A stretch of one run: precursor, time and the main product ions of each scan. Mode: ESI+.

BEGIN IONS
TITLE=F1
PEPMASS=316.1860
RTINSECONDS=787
83.089 1
88.113 35
89.116 2
102.129 20
105.029 3
109.101 1
119.084 1
123.119 1
127.079 3
133.098 1
165.036 2
195.953 1
215.158 2
229.154 2
235.200 1
245.226 2
253.220 2
255.965 2
256.004 3
256.264 5
256.965 10
257.250 4
263.238 6
272.011 5
281.148 2
281.166 2
281.188 2
281.210 3
281.250 18
283.052 3
299.119 3
299.155 2
299.195 1
299.217 4
299.260 14
316.190 100
END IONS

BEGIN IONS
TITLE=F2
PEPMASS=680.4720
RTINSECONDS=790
439.204 5
495.266 20
551.331 20
607.391 29
663.454 100
680.473 30
END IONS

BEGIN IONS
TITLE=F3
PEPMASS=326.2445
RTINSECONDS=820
88.114 100
89.116 6
102.129 5
107.965 4
181.017 5
199.143 4
214.085 3
239.151 9
241.193 5
243.181 4
265.957 8
266.156 4
284.161 4
291.197 6
309.187 4
309.224 24
309.275 3
326.245 99
END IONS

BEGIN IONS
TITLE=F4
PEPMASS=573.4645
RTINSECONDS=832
59.062 17
88.116 3
132.145 1
182.161 1
183.182 1
197.077 1
261.107 1
313.266 1
356.286 2
369.183 2
384.315 1
384.334 1
385.185 1
411.352 1
412.345 3
413.261 3
415.271 3
453.194 3
453.232 1
455.218 2
476.415 3
488.235 2
491.385 1
510.171 1
513.191 2
513.290 5
531.347 1
538.273 2
538.331 1
538.479 1
538.506 2
555.314 4
555.341 1
556.379 2
556.434 4
573.465 100
END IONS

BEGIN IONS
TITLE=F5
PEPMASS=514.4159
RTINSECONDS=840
88.113 66
102.128 5
329.209 2
413.267 44
454.194 2
497.125 2
497.377 2
497.453 4
514.415 100
END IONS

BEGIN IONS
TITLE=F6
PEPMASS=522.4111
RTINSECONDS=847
86.097 5
88.113 4
132.138 100
325.113 4
522.414 23
END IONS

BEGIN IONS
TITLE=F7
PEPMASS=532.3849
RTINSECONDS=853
143.016 22
329.216 31
515.413 100
532.385 31
END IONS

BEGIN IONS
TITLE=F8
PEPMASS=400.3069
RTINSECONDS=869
88.113 100
102.129 4
271.155 15
339.974 7
383.282 17
END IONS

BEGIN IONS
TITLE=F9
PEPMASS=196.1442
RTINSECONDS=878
54.941 4
69.963 14
71.942 9
73.031 5
112.051 22
113.951 100
131.962 4
154.063 3
154.099 20
154.978 92
179.092 5
179.126 4
196.144 56
END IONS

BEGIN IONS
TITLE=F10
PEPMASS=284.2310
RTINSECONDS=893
73.031 3
88.113 100
102.128 4
114.962 7
127.087 4
133.084 4
163.969 4
197.130 10
198.995 3
199.181 16
224.021 5
224.051 5
224.138 3
225.123 7
239.149 25
242.151 6
249.143 4
249.188 6
266.181 7
267.143 22
267.199 4
267.229 6
284.233 66
END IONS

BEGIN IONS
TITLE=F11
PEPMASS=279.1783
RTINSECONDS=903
88.113 18
98.976 100
149.023 61
158.997 46
159.033 65
201.046 25
205.086 6
219.054 21
219.090 17
END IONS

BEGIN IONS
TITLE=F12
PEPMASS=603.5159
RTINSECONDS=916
88.113 100
89.117 22
212.116 16
213.116 19
459.253 20
508.157 12
516.423 5
518.319 15
518.337 7
526.886 5
538.252 7
543.142 7
543.219 12
543.326 4
END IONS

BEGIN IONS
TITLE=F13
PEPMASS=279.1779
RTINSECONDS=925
88.114 19
98.976 100
149.023 62
158.997 46
159.033 61
201.046 24
205.087 5
219.018 3
219.054 21
219.090 15
END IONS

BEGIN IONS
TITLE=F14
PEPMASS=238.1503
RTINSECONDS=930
84.083 7
88.113 100
98.976 4
112.051 3
154.096 5
196.108 9
196.143 14
221.103 3
221.154 11
END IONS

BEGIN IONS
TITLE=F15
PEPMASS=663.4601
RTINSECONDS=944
88.113 1
102.128 2
383.139 2
439.201 7
495.264 24
551.328 20
562.405 7
576.417 10
607.389 27
663.452 100
END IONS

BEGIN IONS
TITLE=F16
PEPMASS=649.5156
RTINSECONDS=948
88.113 16
562.403 100
END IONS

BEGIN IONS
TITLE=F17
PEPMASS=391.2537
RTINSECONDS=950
149.024 100
167.034 12
279.159 8
END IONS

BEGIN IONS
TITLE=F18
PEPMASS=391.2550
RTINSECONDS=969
149.024 100
167.034 12
279.160 7
END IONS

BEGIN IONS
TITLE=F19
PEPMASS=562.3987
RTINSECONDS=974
88.113 20
102.129 2
172.137 1
359.175 1
502.118 1
504.204 2
545.157 1
562.401 100
END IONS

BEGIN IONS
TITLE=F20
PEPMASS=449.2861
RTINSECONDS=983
59.063 100
102.129 3
449.289 51
END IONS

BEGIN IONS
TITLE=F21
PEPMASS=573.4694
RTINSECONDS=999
59.063 18
88.115 3
102.128 1
132.141 1
183.196 3
299.263 1
323.220 1
355.285 1
356.293 1
365.097 1
413.270 3
414.272 1
415.272 6
441.225 1
450.206 1
453.153 1
453.188 6
462.016 1
491.380 1
499.247 2
513.101 2
513.156 3
513.187 3
513.218 1
513.241 1
513.304 2
513.350 2
521.159 1
529.286 1
538.358 1
538.481 1
555.097 1
556.265 1
556.415 3
556.438 2
573.464 100
END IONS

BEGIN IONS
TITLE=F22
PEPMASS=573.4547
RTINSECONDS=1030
59.063 100
88.114 12
89.114 4
356.299 6
413.263 9
415.271 12
453.188 25
513.178 7
513.199 10
513.236 24
538.476 21
END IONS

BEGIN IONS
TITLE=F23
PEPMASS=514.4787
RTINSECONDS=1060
88.113 87
89.059 4
102.129 7
116.146 5
124.077 5
133.085 4
189.008 3
327.203 3
328.204 7
329.206 7
391.239 3
413.263 83
454.183 3
454.222 10
479.253 4
479.287 5
479.404 3
479.457 6
496.813 3
497.331 3
497.387 5
497.452 5
514.485 100
END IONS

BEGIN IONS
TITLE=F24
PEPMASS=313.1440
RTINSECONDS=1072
88.112 3
91.056 67
149.023 100
184.105 4
185.094 3
205.086 25
221.172 3
239.066 5
296.189 4
313.146 48
END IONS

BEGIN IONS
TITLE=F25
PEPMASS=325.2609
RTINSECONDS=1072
88.113 100
127.086 8
131.086 3
155.084 3
181.061 12
182.092 5
196.104 5
196.141 19
204.936 4
221.001 4
223.108 14
224.102 9
224.131 10
226.162 3
226.189 3
238.153 27
238.180 3
241.141 3
242.120 10
242.189 27
264.930 4
264.956 4
266.182 12
283.159 4
288.923 5
307.184 6
307.202 4
308.263 9
END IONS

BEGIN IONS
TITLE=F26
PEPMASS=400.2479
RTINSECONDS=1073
88.077 3
88.113 100
165.094 5
271.153 19
383.279 13
400.246 63
END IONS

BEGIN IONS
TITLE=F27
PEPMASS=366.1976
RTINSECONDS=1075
88.113 33
201.046 12
223.107 3
279.093 100
296.918 4
314.925 4
331.957 4
348.983 3
366.200 36
END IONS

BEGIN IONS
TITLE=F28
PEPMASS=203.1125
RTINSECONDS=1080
82.999 99
101.009 86
102.093 7
111.005 4
143.019 26
143.055 100
161.066 6
203.113 42
END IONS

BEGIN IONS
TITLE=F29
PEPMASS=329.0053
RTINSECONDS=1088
80.976 5
88.114 8
98.985 100
102.128 4
174.992 44
176.990 20
251.000 24
252.996 46
269.074 4
270.149 3
294.213 4
312.179 4
329.005 96
END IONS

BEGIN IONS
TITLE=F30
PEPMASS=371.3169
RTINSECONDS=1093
59.063 98
88.114 38
98.976 5
100.115 10
101.060 10
102.131 10
111.042 17
129.055 34
147.068 10
241.176 15
248.967 11
250.944 5
250.976 9
251.020 13
259.194 6
266.999 5
270.143 8
270.158 9
272.219 5
277.174 7
284.160 23
284.185 9
286.168 5
309.063 11
311.015 6
311.042 27
312.139 4
312.150 11
312.187 4
353.219 12
354.169 23
354.208 18
354.267 9
354.354 9
355.064 11
371.312 100
END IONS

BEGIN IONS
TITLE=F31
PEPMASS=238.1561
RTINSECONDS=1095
57.072 3
84.082 18
85.041 3
87.046 4
88.113 64
98.976 13
99.978 7
101.057 3
109.073 4
112.051 4
113.038 3
136.922 9
137.036 9
137.068 9
137.110 3
154.057 4
154.067 5
154.096 10
155.083 5
158.998 3
159.029 8
160.004 6
169.095 2
179.081 8
193.156 2
196.107 14
196.144 29
196.919 13
196.978 4
203.090 3
203.129 2
220.055 4
220.095 4
221.133 8
221.148 13
238.155 100
END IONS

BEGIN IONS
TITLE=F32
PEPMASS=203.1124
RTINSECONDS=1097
82.999 100
84.000 4
101.009 87
101.951 7
102.093 6
111.003 4
123.083 3
142.996 4
143.019 21
143.055 100
144.056 5
161.067 4
161.090 5
161.965 4
162.006 4
168.106 5
186.107 8
203.111 27
END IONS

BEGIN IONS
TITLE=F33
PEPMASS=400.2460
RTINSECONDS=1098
88.075 4
88.113 100
121.064 4
165.090 7
177.114 3
180.973 3
219.920 4
256.964 10
257.967 7
271.155 40
279.947 4
313.177 5
338.963 4
339.971 27
383.282 47
400.246 54
END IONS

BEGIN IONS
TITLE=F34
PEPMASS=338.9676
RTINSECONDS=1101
88.113 3
98.976 29
102.129 8
114.963 4
154.933 5
158.996 54
159.031 6
172.944 6
174.938 10
177.006 3
180.976 7
214.950 3
216.988 6
218.943 6
219.017 31
219.054 10
234.987 3
256.126 3
256.965 84
260.956 6
274.972 3
278.988 4
279.042 7
279.071 4
322.203 4
338.968 100
END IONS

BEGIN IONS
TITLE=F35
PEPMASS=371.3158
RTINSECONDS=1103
57.073 8
59.062 100
88.113 44
100.116 24
102.131 21
111.041 11
111.046 11
129.055 43
147.063 20
165.096 11
196.153 7
225.114 8
250.973 22
251.018 11
259.187 12
266.972 36
268.880 8
284.155 14
284.193 9
292.873 12
293.036 9
308.987 12
310.883 15
311.013 15
311.040 12
311.087 8
312.185 9
313.171 9
330.275 9
353.284 10
354.163 13
354.225 13
354.275 13
354.294 8
354.361 15
371.320 85
END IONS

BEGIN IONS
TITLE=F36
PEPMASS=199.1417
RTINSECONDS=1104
54.990 3
56.968 6
57.939 14
98.001 3
98.960 13
98.975 100
99.020 6
115.058 7
116.951 14
129.105 5
138.969 11
139.998 30
155.120 4
157.100 14
157.975 62
158.013 35
180.977 34
181.030 22
199.145 59
END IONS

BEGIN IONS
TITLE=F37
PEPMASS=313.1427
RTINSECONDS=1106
88.114 5
91.055 82
149.024 100
205.085 29
253.050 3
296.188 19
313.140 46
END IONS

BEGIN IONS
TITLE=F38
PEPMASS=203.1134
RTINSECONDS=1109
82.999 100
101.009 81
101.950 7
102.092 6
125.026 3
143.019 19
143.055 94
161.065 9
162.005 3
185.085 4
186.114 6
203.112 44
END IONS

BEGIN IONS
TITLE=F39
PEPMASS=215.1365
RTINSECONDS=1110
69.964 10
70.072 4
71.941 6
84.083 5
85.042 9
88.115 7
89.036 15
98.975 22
100.114 7
102.130 6
112.922 41
113.033 8
113.951 100
114.036 11
123.079 13
127.090 6
128.090 11
131.080 26
131.093 5
131.960 14
136.925 7
154.934 51
154.978 76
155.976 21
156.079 10
157.019 4
157.096 10
172.944 22
173.092 21
173.129 65
174.007 12
196.913 5
196.944 33
197.118 4
197.154 6
198.130 36
END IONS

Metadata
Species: Mus musculus
Health: diabetic
Genotype: db/db
Material: retina
Enos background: +/+
Title: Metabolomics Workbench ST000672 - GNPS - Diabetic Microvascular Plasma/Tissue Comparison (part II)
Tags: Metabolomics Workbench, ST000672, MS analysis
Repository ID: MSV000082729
